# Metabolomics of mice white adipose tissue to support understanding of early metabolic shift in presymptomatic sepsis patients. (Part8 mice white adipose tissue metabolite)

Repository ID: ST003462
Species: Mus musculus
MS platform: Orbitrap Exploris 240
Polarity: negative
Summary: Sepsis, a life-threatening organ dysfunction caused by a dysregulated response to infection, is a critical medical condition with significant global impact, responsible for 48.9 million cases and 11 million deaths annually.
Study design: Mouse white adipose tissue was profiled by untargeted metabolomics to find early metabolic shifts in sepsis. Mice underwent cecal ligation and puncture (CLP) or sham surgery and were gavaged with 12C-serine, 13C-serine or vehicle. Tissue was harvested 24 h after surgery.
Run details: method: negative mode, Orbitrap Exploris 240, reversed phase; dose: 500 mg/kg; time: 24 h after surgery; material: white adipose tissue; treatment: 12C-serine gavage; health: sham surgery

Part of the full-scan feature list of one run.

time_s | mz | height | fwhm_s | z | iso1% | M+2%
738 | 179.903 | 2.6e4 | 5 | - | - | -
739 | 541.824 | 4.3e4 | 48 | - | - | -
739 | 156.895 | 4.2e4 | 83 | - | - | -
739 | 218.952 | 3.8e4 | 25 | - | - | -
739 | 451.808 | 3.7e4 | 9 | - | - | -
739 | 790.695 | 3.7e4 | 13 | - | - | -
739 | 256.868 | 3.4e4 | 42 | - | - | -
739 | 187.873 | 2.7e4 | 5 | - | - | -
740 | 462.878 | 7.2e4 | 17 | - | - | -
740 | 202.929 | 3.5e4 | 8 | - | - | -
740 | 450.843 | 3.5e4 | 8 | - | - | -
740 | 669.749 | 3.4e4 | 25 | - | - | -
741 | 201.867 | 5.2e4 | 7 | - | - | -
741 | 83.931 | 4.3e4 | 16 | - | - | -
741 | 191.946 | 3.2e4 | 30 | - | - | -
741 | 539.826 | 2.9e4 | 14 | - | - | -
741 | 328.891 | 2.8e4 | 11 | - | - | -
742 | 172.894 | 5.1e4 | 145 | - | - | -
742 | 228.897 | 3.3e4 | 5 | - | - | -
742 | 154.974 | 3.2e4 | 7 | - | - | -
742 | 209.919 | 3.0e4 | 5 | - | - | -
742 | 114.949 | 4.1e4 | 6 | - | - | -
742 | 463.890 | 4.0e4 | 26 | - | - | -
742 | 394.817 | 3.7e4 | 17 | - | - | -
742 | 209.929 | 2.7e4 | 9 | - | - | -
743 | 191.932 | 6.0e4 | 21 | - | - | -
743 | 507.876 | 3.8e4 | 9 | - | - | -
743 | 299.825 | 3.1e4 | 9 | - | - | -
743 | 324.908 | 3.1e4 | 3 | - | - | -
743 | 147.935 | 2.9e4 | 3 | - | - | -
744 | 102.934 | 8.6e4 | 6 | - | - | -
744 | 417.849 | 4.3e4 | 43 | - | - | -
744 | 538.801 | 3.8e4 | 30 | - | - | -
744 | 748.724 | 3.7e4 | 20 | - | - | -
744 | 236.879 | 3.4e4 | 9 | - | - | -
744 | 403.849 | 3.2e4 | 13 | - | - | -
744 | 246.908 | 2.9e4 | 5 | - | - | -
744 | 452.923 | 2.8e4 | 10 | - | - | -
744 | 475.780 | 2.6e4 | 7 | - | - | -
745 | 690.750 | 3.9e4 | 25 | - | - | -
745 | 624.707 | 3.8e4 | 80 | - | - | -
745 | 204.897 | 2.7e4 | 9 | - | - | -
745 | 617.766 | 2.6e4 | 3 | - | - | -
746 | 294.954 | 5.8e4 | 110 | - | - | -
746 | 530.792 | 5.0e4 | 5 | - | - | -
746 | 214.880 | 3.3e4 | 16 | - | - | -
746 | 493.819 | 2.7e4 | 8 | - | - | -
746 | 454.135 | 4.8e4 | 17 | - | - | -
746 | 271.874 | 4.2e4 | 37 | - | - | -
746 | 203.074 | 4.1e4 | 7 | - | - | -
746 | 348.839 | 3.0e4 | 26 | - | - | -
747 | 219.951 | 1.2e5 | 28 | - | - | -
747 | 200.859 | 9.7e4 | 4 | - | - | -
747 | 174.926 | 5.0e4 | 59 | - | - | -
747 | 285.853 | 4.0e4 | 11 | - | - | -
747 | 202.929 | 3.9e4 | 3 | - | - | -
747 | 157.863 | 3.8e4 | 9 | - | - | -
747 | 679.705 | 3.5e4 | 7 | - | - | -
747 | 260.902 | 3.5e4 | 21 | - | - | -
747 | 426.103 | 3.0e4 | 7 | - | - | -
747 | 407.879 | 2.9e4 | 6 | - | - | -
747 | 230.905 | 2.7e4 | 5 | - | - | -
748 | 257.920 | 5.6e4 | 73 | - | - | -
748 | 180.919 | 4.0e4 | 8 | - | - | -
748 | 302.874 | 3.8e4 | 28 | - | - | -
748 | 162.934 | 3.5e4 | 24 | - | - | -
748 | 494.816 | 3.2e4 | 11 | - | - | -
748 | 136.906 | 2.8e4 | 26 | - | - | -
748 | 388.889 | 2.6e4 | 4 | - | - | -
748 | 350.838 | 3.8e4 | 6 | - | - | -
748 | 611.718 | 3.4e4 | 6 | - | - | -
749 | 515.823 | 5.1e4 | 99 | - | - | -
749 | 550.799 | 3.8e4 | 22 | - | - | -
749 | 251.914 | 2.6e4 | 7 | - | - | -
750 | 576.863 | 4.1e4 | 109 | - | - | -
750 | 538.826 | 3.9e4 | 29 | - | - | -
750 | 860.679 | 3.5e4 | 11 | - | - | -
750 | 535.807 | 3.1e4 | 14 | - | - | -
750 | 667.704 | 3.4e4 | 10 | - | - | -
750 | 612.749 | 2.8e4 | 11 | - | - | -
750 | 565.837 | 2.7e4 | 9 | - | - | -
751 | 673.742 | 3.8e4 | 23 | - | - | -
751 | 579.814 | 3.8e4 | 6 | - | - | -
751 | 414.851 | 3.7e4 | 11 | - | - | -
751 | 248.922 | 3.3e4 | 14 | - | - | -
751 | 390.873 | 5.1e4 | 76 | - | - | -
751 | 556.720 | 4.2e4 | 102 | - | - | -
751 | 450.842 | 4.1e4 | 35 | - | - | -
751 | 178.904 | 3.9e4 | 16 | - | - | -
751 | 306.908 | 3.6e4 | 8 | - | - | -
751 | 756.740 | 3.1e4 | 12 | - | - | -
751 | 488.780 | 3.0e4 | 6 | - | - | -
752 | 102.934 | 8.2e4 | 4 | - | - | -
752 | 220.945 | 2.7e4 | 6 | - | - | -
753 | 511.828 | 7.4e4 | 90 | - | - | -
753 | 507.876 | 3.1e4 | 19 | - | - | -
753 | 495.791 | 2.8e4 | 5 | - | - | -
753 | 482.811 | 2.8e4 | 12 | - | - | -
753 | 488.808 | 2.6e4 | 8 | - | - | -
753 | 342.854 | 4.4e4 | 65 | - | - | -
753 | 481.793 | 3.0e4 | 6 | - | - | -
753 | 347.841 | 2.7e4 | 11 | - | - | -
753 | 744.783 | 2.7e4 | 4 | - | - | -
754 | 101.981 | 4.5e4 | 37 | - | - | -
754 | 170.833 | 4.3e4 | 32 | - | - | -
754 | 214.880 | 3.9e4 | 9 | - | - | -
754 | 452.923 | 3.4e4 | 16 | - | - | -
754 | 344.864 | 3.4e4 | 5 | - | - | -
754 | 318.872 | 2.8e4 | 8 | - | - | -
754 | 146.884 | 2.7e4 | 23 | - | - | -
754 | 337.876 | 2.7e4 | 19 | - | - | -
755 | 231.871 | 4.9e4 | 122 | - | - | -
755 | 748.724 | 3.8e4 | 10 | - | - | -
755 | 451.808 | 3.7e4 | 39 | - | - | -
755 | 182.902 | 3.7e4 | 34 | - | - | -
755 | 147.935 | 3.4e4 | 25 | - | - | -
755 | 340.203 | 3.2e4 | 10 | - | - | -
755 | 203.074 | 2.8e4 | 5 | - | - | -
755 | 102.934 | 7.6e4 | 12 | - | - | -
755 | 324.846 | 3.7e4 | 23 | - | - | -
755 | 83.931 | 3.0e4 | 5 | - | - | -
755 | 630.764 | 2.9e4 | 5 | - | - | -
755 | 221.842 | 2.8e4 | 10 | - | - | -
756 | 124.891 | 4.9e4 | 56 | - | - | -
756 | 669.750 | 4.1e4 | 9 | - | - | -
756 | 477.779 | 3.5e4 | 9 | - | - | -
756 | 267.935 | 3.3e4 | 5 | - | - | -
756 | 678.797 | 3.0e4 | 4 | - | - | -
756 | 330.827 | 2.8e4 | 12 | - | - | -
757 | 100.905 | 4.0e4 | 10 | - | - | -
757 | 679.705 | 3.0e4 | 7 | - | - | -
757 | 426.103 | 2.8e4 | 3 | - | - | -
757 | 350.858 | 3.0e4 | 9 | - | - | -
757 | 236.920 | 2.7e4 | 18 | - | - | -
758 | 223.901 | 1.2e5 | 19 | - | - | -
758 | 325.907 | 4.1e4 | 14 | - | - | -
758 | 466.796 | 3.3e4 | 10 | - | - | -
758 | 204.897 | 3.2e4 | 5 | - | - | -
758 | 621.766 | 3.0e4 | 6 | - | - | -
759 | 126.874 | 4.6e4 | 168 | - | - | -
759 | 348.839 | 4.3e4 | 11 | - | - | -
759 | 238.858 | 3.9e4 | 39 | - | - | -
759 | 216.870 | 3.7e4 | 25 | - | - | -
759 | 343.893 | 3.5e4 | 16 | - | - | -
759 | 250.884 | 3.5e4 | 5 | - | - | -
759 | 535.807 | 2.6e4 | 6 | - | - | -
759 | 264.889 | 3.7e4 | 20 | - | - | -
759 | 372.901 | 3.7e4 | 13 | - | - | -
759 | 608.736 | 3.5e4 | 6 | - | - | -
759 | 251.915 | 3.4e4 | 9 | - | - | -
759 | 539.826 | 3.1e4 | 12 | - | - | -
759 | 480.793 | 2.9e4 | 5 | - | - | -
759 | 246.908 | 2.7e4 | 9 | - | - | -
761 | 208.977 | 3.7e4 | 13 | - | - | -
761 | 112.988 | 3.4e4 | 4 | - | - | -
761 | 860.680 | 3.2e4 | 6 | - | - | -
761 | 550.800 | 3.1e4 | 5 | - | - | -
761 | 219.951 | 1.1e5 | 16 | - | - | -
761 | 519.778 | 5.0e4 | 49 | - | - | -
761 | 557.871 | 3.5e4 | 32 | - | - | -
761 | 591.762 | 3.5e4 | 5 | - | - | -
761 | 119.033 | 3.0e4 | 4 | - | - | -
761 | 318.891 | 2.8e4 | 14 | - | - | -
761 | 152.978 | 2.6e4 | 9 | - | - | -
762 | 157.863 | 3.5e4 | 8 | - | - | -
762 | 285.853 | 3.3e4 | 17 | - | - | -
762 | 594.838 | 3.2e4 | 13 | - | - | -
763 | 355.850 | 5.1e4 | 16 | - | - | -
763 | 328.891 | 3.6e4 | 17 | - | - | -
763 | 403.849 | 3.5e4 | 14 | - | - | -
763 | 522.776 | 3.5e4 | 5 | - | - | -
763 | 333.864 | 3.5e4 | 18 | - | - | -
763 | 570.846 | 3.3e4 | 7 | - | - | -
763 | 130.984 | 3.1e4 | 20 | - | - | -
763 | 444.879 | 2.8e4 | 7 | - | - | -
763 | 525.772 | 2.7e4 | 4 | - | - | -
763 | 176.949 | 2.7e4 | 8 | - | - | -
763 | 175.961 | 5.9e4 | 3 | - | - | -
763 | 406.862 | 3.6e4 | 30 | - | - | -
763 | 209.929 | 2.6e4 | 11 | - | - | -
764 | 320.834 | 4.9e4 | 41 | - | - | -
764 | 191.946 | 3.1e4 | 44 | - | - | -
765 | 274.960 | 4.8e4 | 80 | - | - | -
765 | 204.974 | 4.2e4 | 18 | - | - | -
765 | 209.919 | 3.6e4 | 7 | - | - | -
765 | 193.997 | 3.5e4 | 15 | - | - | -
765 | 186.934 | 3.4e4 | 44 | - | - | -
765 | 340.203 | 3.1e4 | 7 | - | - | -
765 | 330.899 | 3.1e4 | 19 | - | - | -
766 | 538.801 | 3.3e4 | 7 | - | - | -
766 | 189.940 | 3.1e4 | 12 | - | - | -
766 | 171.947 | 3.1e4 | 4 | - | - | -
766 | 532.810 | 2.8e4 | 5 | - | - | -
766 | 134.988 | 2.7e4 | 7 | - | - | -
766 | 227.887 | 2.6e4 | 5 | - | - | -
767 | 327.906 | 4.0e4 | 18 | - | - | -
767 | 344.864 | 2.7e4 | 5 | - | - | -
767 | 141.936 | 4.0e4 | 34 | - | - | -
767 | 192.890 | 3.1e4 | 14 | - | - | -
767 | 606.787 | 2.7e4 | 9 | - | - | -
